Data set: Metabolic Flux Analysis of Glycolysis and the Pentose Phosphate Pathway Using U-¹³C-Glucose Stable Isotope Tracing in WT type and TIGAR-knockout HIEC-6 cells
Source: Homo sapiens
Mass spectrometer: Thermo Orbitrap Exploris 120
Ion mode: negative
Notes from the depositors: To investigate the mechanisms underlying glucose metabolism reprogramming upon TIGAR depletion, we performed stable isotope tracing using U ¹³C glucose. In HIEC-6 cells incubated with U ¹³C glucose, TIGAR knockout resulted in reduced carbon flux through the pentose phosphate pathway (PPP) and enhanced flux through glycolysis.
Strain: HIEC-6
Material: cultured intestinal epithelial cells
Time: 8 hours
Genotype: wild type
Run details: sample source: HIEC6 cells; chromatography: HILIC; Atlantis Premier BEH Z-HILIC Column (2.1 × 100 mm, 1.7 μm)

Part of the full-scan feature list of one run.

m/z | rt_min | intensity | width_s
181.9001 | 5.56 | 3.0e5 | 1
265.0426 | 5.56 | 2.5e5 | 2
637.5430 | 5.56 | 2.3e5 | 2
500.0668 | 5.56 | 2.3e5 | 1
164.9050 | 5.56 | 2.1e5 | 1
743.9974 | 5.56 | 2.1e5 | 3
191.0198 | 5.56 | 2.1e5 | 2
316.7791 | 5.56 | 2.0e5 | 2
684.0515 | 5.56 | 1.9e5 | 1
268.9160 | 5.57 | 1.3e6 | 2
349.9033 | 5.57 | 1.3e6 | 1
202.0788 | 5.57 | 1.3e6 | 2
193.9033 | 5.57 | 1.1e6 | 1
269.9316 | 5.57 | 1.1e6 | 1
203.0866 | 5.57 | 1.0e6 | 2
78.9590 | 5.57 | 1.0e6 | 2
178.8843 | 5.57 | 8.0e5 | 2
172.0008 | 5.57 | 7.2e5 | 2
197.8950 | 5.57 | 6.1e5 | 1
222.9016 | 5.57 | 5.9e5 | 1
197.9027 | 5.57 | 4.8e5 | 2
634.5335 | 5.57 | 4.5e5 | 2
631.0665 | 5.57 | 3.5e5 | 2
345.0088 | 5.57 | 3.3e5 | 1
644.0305 | 5.57 | 3.2e5 | 2
194.9004 | 5.57 | 3.0e5 | 2
633.0727 | 5.57 | 2.9e5 | 2
632.0697 | 5.57 | 2.6e5 | 2
801.0646 | 5.57 | 2.3e5 | 2
645.5250 | 5.57 | 2.0e5 | 2
628.5577 | 5.57 | 1.9e5 | 2
215.8595 | 5.57 | 1.9e5 | 3
282.0384 | 5.57 | 1.7e5 | 2
135.8948 | 5.57 | 7.3e5 | 3
399.9739 | 5.57 | 6.3e5 | 1
744.9955 | 5.57 | 3.5e5 | 3
661.9939 | 5.57 | 3.4e5 | 3
405.9943 | 5.57 | 2.6e5 | 1
558.0646 | 5.57 | 1.8e5 | 2
200.8512 | 5.57 | 1.7e5 | 2
656.0585 | 5.58 | 1.7e5 | 3
284.9196 | 5.58 | 2.0e5 | 2
300.0490 | 5.59 | 5.7e5 | 3
132.9002 | 5.59 | 2.8e5 | 4
176.8953 | 5.60 | 7.3e5 | 3
114.9341 | 5.60 | 6.1e5 | 8
236.9713 | 5.60 | 1.3e6 | 19
118.9269 | 5.60 | 3.4e5 | 4
481.9829 | 5.61 | 2.3e5 | 4
274.1045 | 5.61 | 1.9e5 | 2
135.8948 | 5.61 | 6.0e5 | 2
177.9031 | 5.61 | 2.9e5 | 5
196.9100 | 5.61 | 2.7e5 | 5
317.9768 | 5.62 | 2.1e5 | 4
174.0408 | 5.63 | 3.0e5 | 2
211.9292 | 5.63 | 1.9e5 | 4
136.8917 | 5.63 | 1.6e6 | 2
192.9114 | 5.63 | 9.9e5 | 3
158.9391 | 5.63 | 9.8e5 | 2
135.8948 | 5.63 | 5.6e5 | 2
270.0031 | 5.63 | 1.8e5 | 18
96.9696 | 5.64 | 8.2e5 | 2
214.8594 | 5.65 | 1.8e6 | 1
218.8520 | 5.65 | 8.4e5 | 1
199.8511 | 5.65 | 6.8e5 | 1
215.8595 | 5.65 | 2.3e5 | 1
333.0594 | 5.65 | 1.4e6 | 2
298.8187 | 5.65 | 1.3e6 | 1
588.7612 | 5.65 | 2.0e5 | 2
336.0694 | 5.65 | 1.7e5 | 1
198.9178 | 5.66 | 1.7e6 | 1
196.8998 | 5.66 | 7.3e5 | 1
213.9083 | 5.66 | 6.0e5 | 24
196.9040 | 5.66 | 3.4e5 | 5
197.8985 | 5.66 | 3.3e5 | 9
197.8993 | 5.66 | 3.1e5 | 9
426.0129 | 5.66 | 2.5e5 | 1
349.8409 | 5.66 | 1.0e6 | 8
254.9133 | 5.66 | 9.6e5 | 1
196.8888 | 5.66 | 8.5e5 | 4
610.7997 | 5.66 | 3.9e5 | 5
277.8614 | 5.66 | 2.8e5 | 5
544.7971 | 5.66 | 2.7e5 | 7
348.8431 | 5.67 | 1.0e6 | 7
448.8155 | 5.67 | 5.8e5 | 7
350.8385 | 5.67 | 4.0e5 | 7
250.8662 | 5.67 | 3.8e5 | 6
510.8592 | 5.67 | 3.7e5 | 6
331.8305 | 5.67 | 3.0e5 | 5
259.8584 | 5.67 | 2.2e5 | 2
488.8773 | 5.67 | 1.2e6 | 5
412.8823 | 5.67 | 9.8e5 | 7
416.8503 | 5.67 | 8.7e5 | 3
412.8697 | 5.67 | 8.3e5 | 5
298.8583 | 5.67 | 5.6e5 | 5
202.9324 | 5.67 | 4.5e5 | 4
667.7172 | 5.67 | 3.0e5 | 4
330.8326 | 5.67 | 2.6e5 | 3
93.0207 | 5.67 | 2.4e5 | 5
300.9092 | 5.67 | 2.2e5 | 3
578.7672 | 5.67 | 2.2e5 | 2
521.9833 | 5.67 | 2.1e5 | 4
279.9491 | 5.67 | 1.9e5 | 5
398.8862 | 5.68 | 1.6e6 | 5
586.8542 | 5.68 | 7.5e5 | 4
684.8310 | 5.68 | 4.8e5 | 3
318.8768 | 5.68 | 3.8e5 | 13
318.9199 | 5.68 | 3.4e5 | 6
607.1773 | 5.68 | 2.3e5 | 1
428.8562 | 5.68 | 2.3e5 | 4
420.8681 | 5.68 | 2.0e5 | 5
444.9526 | 5.68 | 1.8e5 | 5
434.8518 | 5.68 | 1.7e5 | 8
160.9296 | 5.68 | 4.7e5 | 4
782.8079 | 5.68 | 3.3e5 | 3
232.9024 | 5.68 | 3.2e5 | 7
706.8129 | 5.68 | 3.0e5 | 4
448.8006 | 5.68 | 2.6e5 | 4
201.0710 | 5.69 | 1.5e6 | 5
416.8426 | 5.69 | 7.2e5 | 5
880.7854 | 5.69 | 2.2e5 | 2
474.8128 | 5.69 | 1.9e5 | 4
415.8452 | 5.69 | 1.3e6 | 4
196.9507 | 5.69 | 8.8e5 | 3
296.8948 | 5.69 | 6.9e5 | 6
534.8048 | 5.69 | 5.3e5 | 4
804.7901 | 5.69 | 2.6e5 | 4
634.7454 | 5.69 | 2.5e5 | 4
418.8824 | 5.69 | 1.7e5 | 4
191.0198 | 5.69 | 5.0e5 | 2
397.8897 | 5.69 | 4.0e5 | 4
652.7558 | 5.69 | 2.8e5 | 4
174.9470 | 5.70 | 7.6e5 | 7
258.8507 | 5.70 | 6.4e5 | 6
196.8877 | 5.70 | 5.4e5 | 4
608.8359 | 5.70 | 2.9e5 | 5
260.9391 | 5.70 | 6.0e5 | 4
554.7791 | 5.70 | 3.4e5 | 4
732.7222 | 5.70 | 2.7e5 | 3
414.8649 | 5.70 | 2.1e5 | 4
556.7867 | 5.71 | 3.3e5 | 4
654.7637 | 5.71 | 2.8e5 | 4
264.9520 | 5.71 | 2.2e5 | 7
196.9236 | 5.71 | 1.8e5 | 3
518.8450 | 5.71 | 1.8e5 | 3
642.7741 | 5.71 | 1.7e5 | 3
446.8201 | 5.71 | 1.4e6 | 7
254.9133 | 5.71 | 9.2e5 | 3
176.8899 | 5.71 | 7.9e5 | 10
330.8794 | 5.71 | 3.7e5 | 6
196.8889 | 5.72 | 1.1e6 | 4
641.0906 | 5.72 | 2.7e5 | 11
728.7948 | 5.72 | 2.5e5 | 4
513.8225 | 5.72 | 2.2e5 | 5
220.9312 | 5.72 | 1.7e5 | 4
99.9255 | 5.72 | 1.7e5 | 2
535.0372 | 5.72 | 7.7e5 | 2
234.0287 | 5.72 | 4.1e5 | 2
585.0770 | 5.72 | 2.4e5 | 2
546.7927 | 5.73 | 1.9e5 | 2
179.8844 | 5.73 | 1.7e6 | 1
152.9864 | 5.73 | 5.2e5 | 2
226.0027 | 5.73 | 2.4e5 | 2
540.0542 | 5.73 | 2.2e5 | 2
470.7974 | 5.73 | 2.0e5 | 4
180.8999 | 5.73 | 4.0e5 | 7
630.8182 | 5.73 | 3.3e5 | 4
296.8695 | 5.73 | 2.1e5 | 4
180.8827 | 5.74 | 5.0e5 | 8
664.7557 | 5.74 | 2.7e5 | 8
762.7327 | 5.74 | 2.3e5 | 4
228.0094 | 5.74 | 1.9e5 | 2
302.0519 | 5.74 | 1.8e5 | 7
134.8947 | 5.74 | 8.1e5 | 1
212.9105 | 5.74 | 3.1e5 | 14
290.0882 | 5.74 | 2.6e5 | 2
374.9109 | 5.74 | 2.6e5 | 7
450.8382 | 5.74 | 2.2e5 | 8
166.9751 | 5.74 | 1.7e5 | 4
198.8991 | 5.75 | 1.8e6 | 5
613.1399 | 5.75 | 1.3e6 | 2
388.0651 | 5.75 | 6.1e5 | 2
616.1501 | 5.75 | 5.6e5 | 2
168.9206 | 5.75 | 3.4e5 | 7
265.1480 | 5.75 | 3.3e5 | 6
622.1701 | 5.75 | 2.1e5 | 1
236.9770 | 5.75 | 1.8e5 | 2
236.0443 | 5.75 | 5.0e5 | 2
391.0751 | 5.75 | 2.9e5 | 2
293.1794 | 5.75 | 1.9e5 | 2
676.7451 | 5.75 | 1.7e5 | 3
141.0170 | 5.76 | 8.3e5 | 2
469.7998 | 5.76 | 7.2e5 | 6
532.8411 | 5.76 | 6.1e5 | 7
566.7789 | 5.76 | 4.0e5 | 5
116.9285 | 5.76 | 1.7e6 | 3
217.8539 | 5.76 | 1.1e6 | 2
195.9922 | 5.76 | 8.9e5 | 2
434.8642 | 5.76 | 8.8e5 | 9
567.7767 | 5.76 | 6.0e5 | 5
468.8020 | 5.76 | 4.2e5 | 5
588.7609 | 5.76 | 1.7e5 | 4
750.7771 | 5.77 | 1.9e5 | 5
141.0170 | 5.77 | 1.0e6 | 2
336.8875 | 5.77 | 9.1e5 | 9
554.8232 | 5.77 | 2.8e5 | 5
456.8462 | 5.77 | 2.5e5 | 7
652.8003 | 5.77 | 2.2e5 | 5
201.0255 | 5.78 | 5.3e5 | 8
316.0448 | 5.78 | 2.7e5 | 2
378.8750 | 5.78 | 2.4e5 | 5
687.7358 | 5.78 | 2.2e5 | 4
202.9690 | 5.78 | 1.8e5 | 5
336.8281 | 5.78 | 3.3e5 | 4
196.8900 | 5.78 | 6.6e5 | 4
354.8385 | 5.78 | 5.1e5 | 4
247.0321 | 5.78 | 5.0e5 | 2
823.9398 | 5.78 | 2.8e5 | 2
280.8081 | 5.78 | 2.5e5 | 4
135.8948 | 5.78 | 1.7e5 | 3
569.0518 | 5.79 | 1.5e6 | 2
691.0268 | 5.79 | 1.2e6 | 2
236.9713 | 5.79 | 8.7e5 | 4
593.0498 | 5.79 | 5.7e5 | 2
567.0367 | 5.79 | 3.5e5 | 2
589.7588 | 5.79 | 3.2e5 | 4
323.0287 | 5.79 | 2.6e5 | 2
120.0316 | 5.79 | 2.6e5 | 88
685.0067 | 5.79 | 2.6e5 | 2
575.0812 | 5.79 | 2.4e5 | 2
196.9955 | 5.79 | 2.0e5 | 4
408.0117 | 5.79 | 1.8e5 | 2
822.9413 | 5.79 | 1.7e5 | 2
276.8152 | 5.79 | 4.4e5 | 4
568.0588 | 5.79 | 3.9e5 | 2
563.0323 | 5.79 | 3.6e5 | 2
670.9933 | 5.79 | 3.5e5 | 2
810.9855 | 5.79 | 1.9e5 | 2
713.0089 | 5.79 | 1.9e5 | 2
789.0043 | 5.79 | 1.8e5 | 2
150.9707 | 5.80 | 2.2e5 | 2
210.0285 | 5.81 | 1.4e6 | 1
168.9813 | 5.81 | 1.3e6 | 3
377.0337 | 5.81 | 2.5e5 | 2
547.9231 | 5.81 | 2.0e5 | 3
196.9024 | 5.81 | 4.9e5 | 5
302.9400 | 5.81 | 3.2e5 | 4
80.9649 | 5.81 | 1.7e5 | 2
308.0055 | 5.82 | 6.4e5 | 2
431.0389 | 5.82 | 2.1e5 | 4
99.9257 | 5.82 | 2.0e5 | 3
525.9406 | 5.82 | 1.8e5 | 3
195.9922 | 5.82 | 1.8e6 | 4
345.0089 | 5.82 | 1.3e6 | 8
265.0426 | 5.82 | 1.2e6 | 2
421.0644 | 5.82 | 9.6e5 | 2
158.9391 | 5.82 | 8.1e5 | 5
192.0180 | 5.82 | 5.2e5 | 2
427.9643 | 5.82 | 4.0e5 | 3
519.0414 | 5.82 | 4.0e5 | 2
541.0234 | 5.82 | 3.7e5 | 2
639.0002 | 5.82 | 3.6e5 | 2
120.9809 | 5.82 | 3.3e5 | 2
405.9823 | 5.82 | 3.1e5 | 2
289.9950 | 5.82 | 2.8e5 | 2
443.0463 | 5.82 | 2.1e5 | 2
296.8305 | 5.82 | 2.0e5 | 2
752.0588 | 5.82 | 1.9e5 | 2
632.1001 | 5.82 | 1.9e5 | 1
660.9821 | 5.82 | 1.8e5 | 2
271.9261 | 5.82 | 1.0e6 | 4
166.0180 | 5.82 | 6.8e5 | 2
329.9875 | 5.82 | 5.0e5 | 2
338.9887 | 5.82 | 4.2e5 | 12
80.9651 | 5.82 | 3.1e5 | 1
309.9539 | 5.82 | 2.8e5 | 2
232.0105 | 5.82 | 2.7e5 | 2
134.0473 | 5.82 | 2.4e5 | 11
179.8920 | 5.82 | 2.1e5 | 3
112.0517 | 5.83 | 2.9e5 | 44
363.9251 | 5.83 | 2.0e5 | 2
140.0118 | 5.83 | 1.3e6 | 1
135.8948 | 5.83 | 2.9e5 | 3
190.9860 | 5.83 | 2.1e5 | 28
191.0198 | 5.84 | 9.2e5 | 5
136.8917 | 5.84 | 1.8e6 | 5
179.0665 | 5.84 | 3.4e5 | 2
342.9536 | 5.85 | 1.5e6 | 2
243.0284 | 5.85 | 8.5e5 | 2
278.9918 | 5.85 | 4.5e5 | 2
259.9706 | 5.85 | 2.5e5 | 3
140.0119 | 5.85 | 1.6e6 | 2
199.8510 | 5.85 | 6.3e5 | 6
198.9808 | 5.85 | 2.0e5 | 2
456.8462 | 5.85 | 1.8e5 | 7
392.8831 | 5.85 | 1.8e5 | 3
336.8874 | 5.86 | 3.2e5 | 7
237.9888 | 5.86 | 1.9e5 | 2
512.8422 | 5.86 | 1.8e5 | 2
201.0255 | 5.87 | 5.5e5 | 3
352.8495 | 5.87 | 2.0e5 | 6
565.0119 | 5.87 | 1.8e5 | 2
218.9583 | 5.87 | 1.7e5 | 27
256.0133 | 5.87 | 1.0e6 | 2
467.0912 | 5.87 | 7.3e5 | 2
158.9391 | 5.87 | 6.6e5 | 2
274.8723 | 5.87 | 1.7e6 | 9
258.0201 | 5.87 | 6.3e5 | 2
176.8952 | 5.87 | 3.2e5 | 2
358.9485 | 5.87 | 2.7e5 | 2
108.0294 | 5.87 | 1.7e5 | 2
292.8367 | 5.88 | 5.8e5 | 11
165.0193 | 5.88 | 3.0e5 | 1
275.8722 | 5.88 | 2.6e5 | 8
117.9287 | 5.88 | 7.5e5 | 5
296.8292 | 5.88 | 3.9e5 | 11
121.0295 | 5.88 | 3.1e5 | 2
276.8205 | 5.89 | 5.3e5 | 10
256.8617 | 5.89 | 4.0e5 | 9
316.7791 | 5.89 | 3.3e5 | 11
154.9656 | 5.89 | 8.4e5 | 2
130.0227 | 5.89 | 5.4e5 | 1
175.0155 | 5.89 | 2.1e5 | 1
194.9007 | 5.90 | 9.5e5 | 3
173.0091 | 5.90 | 5.2e5 | 1
129.0194 | 5.90 | 1.0e6 | 2
395.9817 | 5.90 | 2.9e5 | 2
96.9601 | 5.90 | 2.6e5 | 3
235.9789 | 5.90 | 1.9e5 | 29
130.0227 | 5.91 | 7.8e5 | 1
175.0159 | 5.91 | 5.3e5 | 2
265.0426 | 5.91 | 3.9e5 | 3
296.0565 | 5.91 | 3.4e5 | 3
132.0294 | 5.91 | 2.6e5 | 2
112.0121 | 5.91 | 2.4e5 | 2
180.8421 | 5.91 | 2.2e5 | 5
131.0261 | 5.91 | 2.1e5 | 2
85.0295 | 5.91 | 1.0e6 | 2
86.0328 | 5.91 | 7.8e5 | 2
173.0092 | 5.91 | 5.8e5 | 1
111.0088 | 5.91 | 4.2e5 | 3
176.8952 | 5.91 | 3.6e5 | 2
87.0362 | 5.91 | 2.0e5 | 2
71.0139 | 5.91 | 1.7e5 | 2
295.8311 | 5.92 | 1.6e6 | 11
195.9058 | 5.92 | 1.7e6 | 4
192.9114 | 5.92 | 6.2e5 | 4
218.8580 | 5.93 | 2.9e5 | 13
372.8084 | 5.93 | 2.0e5 | 8
138.9707 | 5.94 | 7.0e5 | 2
94.9808 | 5.94 | 3.4e5 | 2
176.8953 | 5.94 | 6.2e5 | 2
201.0255 | 5.94 | 5.2e5 | 4
114.9341 | 5.94 | 4.7e5 | 7
218.8519 | 5.95 | 9.7e5 | 14
290.9954 | 5.95 | 2.5e5 | 2
134.0472 | 5.95 | 2.3e5 | 3
132.9002 | 5.96 | 2.7e5 | 11
215.8595 | 5.96 | 2.4e5 | 12
274.8800 | 5.97 | 2.6e5 | 9
289.0331 | 5.97 | 2.6e5 | 2
199.8510 | 5.97 | 8.0e5 | 5
271.9261 | 5.97 | 6.8e5 | 2
200.8512 | 5.97 | 2.1e5 | 12
117.9288 | 5.98 | 1.1e6 | 1
141.0170 | 5.98 | 1.0e6 | 11
440.1324 | 5.98 | 6.2e5 | 2
219.5625 | 5.98 | 2.1e5 | 3
238.9688 | 5.98 | 2.0e5 | 24
189.0517 | 5.98 | 4.4e5 | 2
136.8917 | 5.99 | 1.7e6 | 2
273.8831 | 5.99 | 8.0e5 | 8
199.8510 | 5.99 | 7.6e5 | 2
350.8604 | 5.99 | 3.5e5 | 6
402.9949 | 5.99 | 2.5e5 | 4
135.8948 | 5.99 | 5.9e5 | 6
203.0674 | 6.00 | 1.9e5 | 2
236.9713 | 6.00 | 1.1e6 | 20
191.9838 | 6.00 | 4.8e5 | 16
168.0431 | 6.00 | 3.1e5 | 1
136.8917 | 6.01 | 1.7e6 | 1
191.0197 | 6.01 | 3.4e5 | 5
270.8888 | 6.01 | 1.9e5 | 7
88.0404 | 6.01 | 1.7e5 | 20
177.9031 | 6.01 | 3.5e5 | 6
194.9011 | 6.01 | 2.5e5 | 4
117.9289 | 6.02 | 1.3e6 | 2
194.9091 | 6.02 | 3.9e5 | 1
304.9790 | 6.02 | 3.9e5 | 10
158.9391 | 6.02 | 1.0e6 | 9
133.0143 | 6.02 | 5.2e5 | 2
191.9838 | 6.03 | 4.7e5 | 2
132.0303 | 6.03 | 3.1e5 | 2
168.9894 | 6.03 | 7.1e5 | 35
201.0255 | 6.03 | 4.5e5 | 6
236.9768 | 6.03 | 2.9e5 | 49
317.0578 | 6.03 | 2.1e5 | 2
192.9114 | 6.04 | 1.3e6 | 11
158.9391 | 6.04 | 1.1e6 | 2
99.9257 | 6.05 | 3.4e5 | 13
